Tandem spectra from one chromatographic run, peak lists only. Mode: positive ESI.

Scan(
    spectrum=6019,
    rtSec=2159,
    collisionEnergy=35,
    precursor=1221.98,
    msms=[(666.91, 7), (725.09, 12), (767.34, 7), (778.11, 14), (890.09, 12), (978.19, 9), (983.39, 9), (990.05, 33), (1090.05, 100), (1222.26, 46)]
)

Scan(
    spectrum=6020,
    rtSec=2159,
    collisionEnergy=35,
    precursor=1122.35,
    msms=[(665.84, 17), (667.07, 14), (778.11, 15), (790.03, 10), (858.30, 20), (878.14, 29), (890.13, 47), (990.16, 100), (991.10, 11), (1122.09, 46)]
)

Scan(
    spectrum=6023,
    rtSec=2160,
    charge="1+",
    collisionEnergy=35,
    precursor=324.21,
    msms=[(268.14, 100)]
)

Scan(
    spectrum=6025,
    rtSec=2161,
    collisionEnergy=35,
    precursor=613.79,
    msms=[(443.16, 39), (455.00, 27), (517.86, 26), (533.92, 87), (567.76, 100), (573.92, 38), (577.30, 22), (595.18, 96), (595.80, 54), (613.58, 75)]
)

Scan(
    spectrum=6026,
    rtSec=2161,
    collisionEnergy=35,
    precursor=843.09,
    msms=[(729.04, 100)]
)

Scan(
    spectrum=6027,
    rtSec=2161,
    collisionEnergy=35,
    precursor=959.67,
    msms=[(909.37, 100), (924.80, 14)]
)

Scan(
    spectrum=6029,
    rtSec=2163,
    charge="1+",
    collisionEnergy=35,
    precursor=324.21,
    msms=[(212.16, 6), (268.22, 100)]
)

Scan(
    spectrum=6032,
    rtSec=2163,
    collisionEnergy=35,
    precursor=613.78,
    msms=[(194.65, 21), (356.08, 100)]
)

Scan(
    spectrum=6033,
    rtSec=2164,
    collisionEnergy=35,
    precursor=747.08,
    msms=[(233.97, 100), (702.83, 70), (729.05, 59)]
)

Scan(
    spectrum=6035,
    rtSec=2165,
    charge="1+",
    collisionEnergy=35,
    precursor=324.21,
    msms=[(268.22, 100)]
)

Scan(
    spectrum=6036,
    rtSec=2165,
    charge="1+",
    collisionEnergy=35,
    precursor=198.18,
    msms=[(68.88, 36), (82.96, 100), (94.98, 72), (97.01, 98), (107.00, 59), (114.06, 38), (120.98, 44), (135.06, 44), (156.89, 41), (180.22, 43)]
)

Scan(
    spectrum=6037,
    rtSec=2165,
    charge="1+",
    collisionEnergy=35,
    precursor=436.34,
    msms=[(308.78, 9), (373.39, 17), (391.20, 100), (421.92, 7)]
)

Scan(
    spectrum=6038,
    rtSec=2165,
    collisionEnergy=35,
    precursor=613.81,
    msms=[(253.21, 29), (299.74, 38), (367.22, 26), (385.08, 100), (399.22, 47), (479.30, 12), (525.15, 12), (555.31, 75), (578.96, 16), (595.79, 63)]
)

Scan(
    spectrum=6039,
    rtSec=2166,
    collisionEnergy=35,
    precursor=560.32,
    msms=[(165.51, 40), (447.22, 99), (462.64, 28), (503.82, 78), (519.65, 100), (520.70, 40), (559.92, 61)]
)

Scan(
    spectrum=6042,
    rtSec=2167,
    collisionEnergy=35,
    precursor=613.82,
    msms=[(431.29, 20), (449.36, 31), (475.21, 37), (551.26, 16), (567.67, 100), (569.82, 22), (573.06, 21), (594.94, 31), (595.96, 56), (597.02, 28)]
)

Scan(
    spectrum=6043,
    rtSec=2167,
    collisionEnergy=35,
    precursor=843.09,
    msms=[(313.32, 31), (674.78, 15), (688.96, 71), (769.83, 39), (770.53, 48), (792.75, 67), (800.53, 17), (801.78, 32), (822.83, 100), (825.28, 70)]
)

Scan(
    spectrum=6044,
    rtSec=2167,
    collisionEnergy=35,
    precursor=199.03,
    msms=[(68.76, 21), (83.04, 25), (96.93, 16), (98.02, 19), (121.13, 14), (122.00, 18), (125.28, 15), (139.02, 28), (157.98, 100), (180.98, 64)]
)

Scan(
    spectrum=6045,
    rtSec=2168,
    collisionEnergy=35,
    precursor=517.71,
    msms=[(341.22, 35), (358.37, 67), (415.31, 65), (416.21, 74), (445.27, 62), (472.08, 14), (498.96, 41), (499.97, 100)]
)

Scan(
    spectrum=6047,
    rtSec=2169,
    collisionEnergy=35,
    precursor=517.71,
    msms=[(309.59, 46), (414.66, 27), (433.95, 14), (472.92, 100), (476.23, 13), (476.97, 5), (500.46, 18)]
)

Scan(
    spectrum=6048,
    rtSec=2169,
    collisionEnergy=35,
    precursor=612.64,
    msms=[(311.00, 100)]
)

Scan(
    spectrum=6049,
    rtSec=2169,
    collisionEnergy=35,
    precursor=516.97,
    msms=[(376.34, 49), (453.45, 85), (455.89, 22), (480.58, 15), (489.92, 100), (494.97, 31), (499.17, 44)]
)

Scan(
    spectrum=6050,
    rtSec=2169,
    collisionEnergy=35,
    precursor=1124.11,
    msms=[(991.22, 100)]
)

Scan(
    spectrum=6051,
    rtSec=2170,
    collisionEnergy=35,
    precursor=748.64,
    msms=[(682.74, 100), (730.71, 34)]
)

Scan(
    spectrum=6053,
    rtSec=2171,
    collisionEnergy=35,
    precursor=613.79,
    msms=[(524.13, 100), (568.03, 20), (575.37, 38)]
)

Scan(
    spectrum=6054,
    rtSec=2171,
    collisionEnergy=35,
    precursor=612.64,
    msms=[(323.24, 57), (554.13, 57), (566.99, 29), (575.99, 100), (577.59, 52), (594.19, 47), (595.41, 43), (604.32, 81)]
)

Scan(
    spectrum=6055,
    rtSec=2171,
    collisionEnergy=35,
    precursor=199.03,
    msms=[(69.01, 23), (70.86, 29), (83.00, 61), (95.04, 25), (111.10, 27), (125.05, 36), (157.85, 100), (163.17, 44), (171.06, 23), (181.11, 88)]
)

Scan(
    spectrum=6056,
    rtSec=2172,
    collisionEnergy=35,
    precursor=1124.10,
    msms=[(892.17, 43), (992.02, 100), (1078.11, 74), (1103.32, 16), (1118.86, 19)]
)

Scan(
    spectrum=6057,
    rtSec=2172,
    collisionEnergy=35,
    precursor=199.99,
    msms=[(98.17, 13), (158.87, 100), (181.77, 6)]
)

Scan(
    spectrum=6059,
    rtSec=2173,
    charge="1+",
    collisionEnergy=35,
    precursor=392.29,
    msms=[(149.05, 45), (149.93, 38), (167.13, 24), (168.13, 23), (170.90, 9), (259.66, 24), (278.93, 86), (279.86, 100)]
)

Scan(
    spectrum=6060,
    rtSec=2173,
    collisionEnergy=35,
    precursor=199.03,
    msms=[(83.02, 27), (96.85, 19), (111.03, 29), (114.10, 39), (125.02, 15), (128.11, 18), (157.93, 100), (163.09, 34), (171.18, 15), (181.09, 72)]
)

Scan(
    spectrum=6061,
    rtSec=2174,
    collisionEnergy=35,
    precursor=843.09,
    msms=[(619.57, 38), (714.17, 59), (717.97, 15), (769.37, 23), (770.82, 11), (776.77, 100)]
)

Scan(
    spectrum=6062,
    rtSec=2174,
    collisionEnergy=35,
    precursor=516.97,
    msms=[(413.69, 64), (498.93, 100)]
)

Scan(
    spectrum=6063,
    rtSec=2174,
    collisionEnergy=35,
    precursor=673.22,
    msms=[(572.62, 100), (637.87, 43), (654.99, 23)]
)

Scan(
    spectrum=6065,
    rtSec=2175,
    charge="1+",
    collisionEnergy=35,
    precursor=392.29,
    msms=[(112.74, 37), (148.98, 61), (149.91, 90), (167.02, 100), (167.95, 45), (261.70, 67), (280.11, 92), (329.20, 42), (345.99, 43), (350.84, 65)]
)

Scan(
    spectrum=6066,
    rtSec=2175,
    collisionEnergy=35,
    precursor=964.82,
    msms=[(449.58, 100), (834.07, 13), (904.94, 19), (946.24, 27)]
)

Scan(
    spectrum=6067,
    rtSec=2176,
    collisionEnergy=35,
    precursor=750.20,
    msms=[(325.80, 24), (463.31, 18), (497.92, 37), (588.07, 91), (699.86, 100)]
)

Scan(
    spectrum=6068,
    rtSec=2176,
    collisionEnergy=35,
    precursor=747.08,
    msms=[(216.81, 100), (657.15, 55), (721.30, 88)]
)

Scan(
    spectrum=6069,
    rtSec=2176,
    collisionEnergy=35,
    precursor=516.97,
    msms=[(498.47, 100)]
)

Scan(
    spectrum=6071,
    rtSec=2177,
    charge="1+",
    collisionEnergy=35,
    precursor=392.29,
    msms=[(148.94, 100), (150.06, 87), (166.83, 37), (279.04, 46), (280.32, 35), (329.03, 50), (346.41, 13), (369.40, 43), (373.84, 20), (375.16, 16)]
)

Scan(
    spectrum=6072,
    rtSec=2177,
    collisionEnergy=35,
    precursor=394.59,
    msms=[(134.73, 21), (141.15, 18), (215.89, 81), (241.18, 26), (253.92, 58), (280.69, 68), (339.17, 39), (353.09, 100), (376.33, 67), (382.98, 27)]
)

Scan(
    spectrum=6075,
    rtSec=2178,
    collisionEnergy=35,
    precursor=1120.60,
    msms=[(433.07, 100), (1066.95, 94)]
)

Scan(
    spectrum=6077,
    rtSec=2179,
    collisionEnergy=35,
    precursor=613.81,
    msms=[(235.02, 67), (438.92, 100), (605.57, 24)]
)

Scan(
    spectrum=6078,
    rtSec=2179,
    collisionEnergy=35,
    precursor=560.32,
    msms=[(366.57, 44), (439.15, 100), (453.04, 28), (479.98, 46), (560.09, 58)]
)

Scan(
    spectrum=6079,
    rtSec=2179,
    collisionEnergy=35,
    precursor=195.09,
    msms=[(89.00, 21), (107.06, 7), (133.02, 15), (138.06, 100), (153.92, 27), (171.94, 5), (176.92, 23)]
)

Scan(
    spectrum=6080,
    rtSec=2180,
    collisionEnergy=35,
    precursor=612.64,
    msms=[(314.63, 19), (436.52, 30), (544.80, 90), (567.13, 13), (593.98, 47), (595.36, 100)]
)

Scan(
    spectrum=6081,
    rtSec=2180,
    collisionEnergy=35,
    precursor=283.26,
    msms=[(109.05, 4), (139.18, 10), (149.14, 11), (162.92, 5), (195.09, 23), (215.13, 12), (225.00, 8), (238.82, 9), (265.15, 100)]
)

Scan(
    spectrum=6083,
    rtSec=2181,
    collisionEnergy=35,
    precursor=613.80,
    msms=[(291.97, 50), (309.84, 27), (341.95, 29), (352.95, 31), (539.11, 91), (595.81, 100)]
)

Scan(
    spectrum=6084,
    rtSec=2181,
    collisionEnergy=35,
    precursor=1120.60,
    msms=[(773.40, 100)]
)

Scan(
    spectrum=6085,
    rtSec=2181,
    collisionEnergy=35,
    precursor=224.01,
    msms=[(177.78, 7), (182.77, 100), (196.18, 11), (206.38, 18), (207.13, 46)]
)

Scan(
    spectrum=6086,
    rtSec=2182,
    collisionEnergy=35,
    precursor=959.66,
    msms=[(408.54, 42), (913.12, 68), (959.77, 100)]
)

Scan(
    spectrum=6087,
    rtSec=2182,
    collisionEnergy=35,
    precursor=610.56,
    msms=[(277.07, 100), (284.64, 43), (354.85, 34), (528.15, 44), (554.85, 59), (557.54, 55), (592.28, 80)]
)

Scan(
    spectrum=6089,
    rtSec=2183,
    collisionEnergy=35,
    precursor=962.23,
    msms=[(521.55, 100), (905.84, 34), (906.54, 82)]
)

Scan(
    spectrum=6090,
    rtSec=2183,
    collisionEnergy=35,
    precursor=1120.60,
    msms=[(1100.26, 30), (1105.81, 100)]
)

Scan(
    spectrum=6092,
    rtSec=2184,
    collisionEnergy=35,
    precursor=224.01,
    msms=[(182.92, 100), (200.72, 11), (205.70, 6), (207.17, 51), (223.75, 4)]
)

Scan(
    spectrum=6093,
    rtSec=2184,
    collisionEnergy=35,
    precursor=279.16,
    msms=[(149.03, 46), (163.91, 7), (166.79, 4), (204.85, 100), (215.59, 6), (261.19, 21)]
)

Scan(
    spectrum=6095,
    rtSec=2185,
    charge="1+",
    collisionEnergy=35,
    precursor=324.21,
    msms=[(268.18, 100)]
)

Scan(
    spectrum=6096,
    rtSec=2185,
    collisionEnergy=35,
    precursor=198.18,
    msms=[(68.84, 47), (82.97, 50), (85.83, 36), (97.04, 100), (99.99, 32), (107.00, 51), (111.15, 32), (121.05, 37), (156.83, 60), (180.27, 40)]
)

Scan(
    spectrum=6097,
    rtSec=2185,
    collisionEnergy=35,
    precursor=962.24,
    msms=[(926.03, 100), (952.93, 67)]
)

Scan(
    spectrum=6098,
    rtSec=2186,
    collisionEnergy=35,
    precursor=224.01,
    msms=[(182.87, 100), (193.79, 8), (196.10, 7), (206.31, 7), (207.17, 50)]
)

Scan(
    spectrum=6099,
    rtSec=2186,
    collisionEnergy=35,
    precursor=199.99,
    msms=[(59.90, 5), (101.88, 5), (112.17, 6), (143.84, 5), (158.95, 100), (182.09, 12), (191.55, 7)]
)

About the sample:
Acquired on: LTQ-FT (Thermo Fisher Scientific)
Sample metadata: blank injection
Project: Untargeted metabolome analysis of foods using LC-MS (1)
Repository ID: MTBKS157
